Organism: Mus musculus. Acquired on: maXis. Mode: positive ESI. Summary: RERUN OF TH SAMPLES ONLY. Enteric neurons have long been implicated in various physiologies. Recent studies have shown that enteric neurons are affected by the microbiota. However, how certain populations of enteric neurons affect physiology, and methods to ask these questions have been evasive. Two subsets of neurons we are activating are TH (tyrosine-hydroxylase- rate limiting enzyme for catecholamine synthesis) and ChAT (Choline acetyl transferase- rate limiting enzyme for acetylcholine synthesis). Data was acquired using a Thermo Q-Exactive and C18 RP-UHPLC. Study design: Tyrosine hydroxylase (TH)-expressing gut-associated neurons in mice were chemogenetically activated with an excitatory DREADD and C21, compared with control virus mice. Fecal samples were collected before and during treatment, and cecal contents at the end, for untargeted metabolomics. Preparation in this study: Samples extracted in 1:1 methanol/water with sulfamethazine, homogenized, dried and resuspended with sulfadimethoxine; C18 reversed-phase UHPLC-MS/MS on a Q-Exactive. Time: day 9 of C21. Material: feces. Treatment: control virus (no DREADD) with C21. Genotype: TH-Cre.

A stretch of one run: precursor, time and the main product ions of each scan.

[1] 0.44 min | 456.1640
84.0842 504; 129.1035 643; 152.0664 425; 185.0571 391; 187.1038 564; 219.1167 440; 221.0467 381; 269.0521 401; 280.1854 475; 304.0928 425; 313.1101 500; 345.1378 989; 390.2122 999; 438.1636 623

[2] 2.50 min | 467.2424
84.0843 190; 86.0992 308; 110.0723 182; 191.1194 195; 252.1703 170; 318.2176 250; 320.2015 176; 362.2080 999; 379.2313 168; 380.2274 194; 381.2456 182; 423.2590 189; 425.2380 520; 449.2412 144

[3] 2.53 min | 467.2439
84.0846 62; 191.1235 38; 252.1723 47; 296.1634 43; 318.2160 75; 336.2294 40; 362.2100 211; 363.2118 81; 379.2681 63; 380.2191 46; 423.2627 116; 425.2412 90; 426.2404 38; 467.2506 999

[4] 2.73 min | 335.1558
84.0816 103; 86.0994 49; 110.0732 49; 120.0817 95; 130.0699 48; 135.0550 120; 141.0662 50; 147.1186 45; 187.0850 44; 235.1105 555; 236.1039 63; 238.1264 112; 273.1449 63; 335.1604 999

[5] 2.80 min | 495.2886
100.0763 182; 110.0713 184; 112.1139 360; 116.0735 225; 155.1215 483; 225.0959 268; 253.0890 191; 350.1766 180; 421.2138 557; 452.2557 398; 466.2721 999; 467.2771 367; 478.2766 358; 479.2816 174

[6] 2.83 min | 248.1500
84.0830 157; 84.9619 107; 104.0621 101; 112.1125 139; 113.0732 123; 119.0519 100; 155.1194 648; 156.1220 93; 166.9402 78; 182.0760 88; 210.0695 168; 211.0754 113; 225.0925 999; 226.0956 257

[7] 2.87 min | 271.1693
84.0848 110; 103.0549 120; 107.0510 999; 112.1126 270; 121.0667 187; 135.0453 210; 150.0686 321; 151.0749 131; 155.1197 533; 163.0775 253; 165.0922 281; 191.0722 637; 206.1204 142; 229.0485 119

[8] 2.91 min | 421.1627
70.0677 125; 84.0834 131; 86.0948 85; 110.0722 68; 116.0738 146; 120.0818 68; 129.1058 158; 130.0872 74; 136.0785 64; 159.0930 66; 169.0964 68; 305.1640 72; 363.1640 568; 421.1685 999

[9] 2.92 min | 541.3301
84.0826 82; 112.1141 124; 120.0836 87; 129.1401 89; 155.1200 80; 191.0734 606; 192.0753 113; 229.2053 78; 247.1469 131; 248.1302 143; 319.2043 124; 351.2768 79; 377.2598 259; 541.3380 999

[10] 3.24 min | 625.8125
477.9883 42; 478.9953 40; 540.0043 89; 541.0117 79; 622.0294 412; 623.0322 999; 624.0337 166

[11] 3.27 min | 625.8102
477.9919 44; 540.0057 65; 541.0097 94; 622.0298 395; 623.0315 999; 624.0338 194

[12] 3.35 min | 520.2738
70.0669 92; 84.0834 122; 107.0526 104; 110.0731 110; 112.1128 68; 116.0722 78; 120.0814 113; 129.1028 105; 206.1181 999; 207.1203 107; 220.1332 309; 277.1931 209; 425.2466 406; 426.2432 170

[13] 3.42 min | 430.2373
84.0801 52; 102.0926 78; 110.0730 62; 115.0413 122; 120.0822 70; 123.1184 125; 128.0741 52; 155.0917 51; 159.0670 295; 216.1244 999; 217.1278 99; 277.0990 57; 398.2014 61; 430.2376 95

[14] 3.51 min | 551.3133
86.0985 315; 112.0868 116; 116.0729 283; 146.0841 613; 191.0727 168; 197.1301 147; 248.1341 138; 259.1663 999; 260.1684 161; 263.1410 430; 287.1629 176; 361.2628 187; 387.2365 159; 388.2422 149

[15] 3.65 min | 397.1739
115.9594 73; 129.1029 82; 131.0049 73; 148.0753 81; 149.1360 62; 176.1090 102; 192.1031 62; 192.1397 116; 216.1393 230; 234.1504 999; 235.1524 174; 329.0807 75; 357.0742 83; 375.0817 65

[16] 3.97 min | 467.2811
84.0828 294; 110.0723 122; 129.1033 100; 138.0586 103; 156.0761 114; 194.1189 999; 196.1342 337; 237.1251 128; 239.1414 255; 265.1213 96; 350.2074 585; 351.2113 105; 368.2192 114; 450.2639 102

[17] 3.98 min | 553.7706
86.0971 165; 110.0725 362; 120.0830 111; 142.1223 98; 181.1102 103; 187.1455 999; 188.1502 99; 209.1063 330; 215.1400 273; 243.1338 111; 249.0996 99; 267.1107 171; 277.1171 153; 374.1818 257

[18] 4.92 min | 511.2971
191.1815 29; 295.1525 28; 447.2452 29; 511.3029 999

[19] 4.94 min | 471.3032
159.1174 135; 161.1341 101; 173.1349 127; 187.1477 126; 337.2586 105; 355.2650 301; 429.2330 322; 431.2778 999; 432.2812 201; 446.2834 191; 446.7843 115; 447.2401 690; 448.2389 183; 465.2569 120

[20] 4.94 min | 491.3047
80.9498 113; 411.2184 180; 429.2308 386; 430.2343 131; 445.2325 136; 447.2429 999; 448.2438 163; 463.2374 173; 465.2557 858; 466.2543 172; 473.3040 88; 474.2567 129; 481.2502 196; 483.2614 288

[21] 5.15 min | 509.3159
296.8644 368; 415.2234 533; 417.2263 407; 433.2285 490; 445.2323 829; 452.2505 368; 461.2204 475; 463.2361 999; 481.2520 378; 507.3477 412

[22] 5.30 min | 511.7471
109.1063 182; 129.0578 188; 133.1042 158; 135.1182 206; 261.0261 255; 275.0076 242; 279.0391 357; 335.0293 218; 481.0860 999; 482.1054 158; 500.2424 418; 500.7501 148; 509.2913 196; 509.3394 158

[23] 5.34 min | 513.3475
119.0859 604; 187.1492 509; 261.0290 630; 277.1958 585; 413.2331 566; 449.2571 999; 495.2774 509; 511.3094 910

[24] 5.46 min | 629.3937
493.2727 38; 605.3065 55; 626.3278 27; 629.4027 999

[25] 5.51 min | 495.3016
123.0460 62; 187.1474 37; 333.2440 124; 460.8038 40; 467.2616 36; 495.3076 999

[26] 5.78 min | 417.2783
91.0561 43; 107.0877 75; 119.0873 558; 120.0903 54; 135.0826 78; 417.2828 999

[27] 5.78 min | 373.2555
109.1032 58; 131.0043 43; 131.0850 45; 133.1029 91; 155.0866 42; 159.1187 50; 161.1337 66; 199.1478 89; 213.1653 41; 337.2534 53; 355.2632 235; 355.9555 48; 356.2690 78; 373.2576 999

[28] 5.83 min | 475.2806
133.1003 74; 157.1045 79; 159.1193 58; 184.0773 61; 414.2666 66; 417.2837 999; 418.2871 230

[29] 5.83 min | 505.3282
161.0977 18; 161.1367 20; 173.1337 37; 175.1488 32; 187.1493 18; 189.1307 20; 203.1839 38; 394.3117 21; 439.3222 27; 505.3352 999

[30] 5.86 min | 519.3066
125.0603 12; 247.1674 12; 461.3096 167; 462.3122 14; 519.3140 999
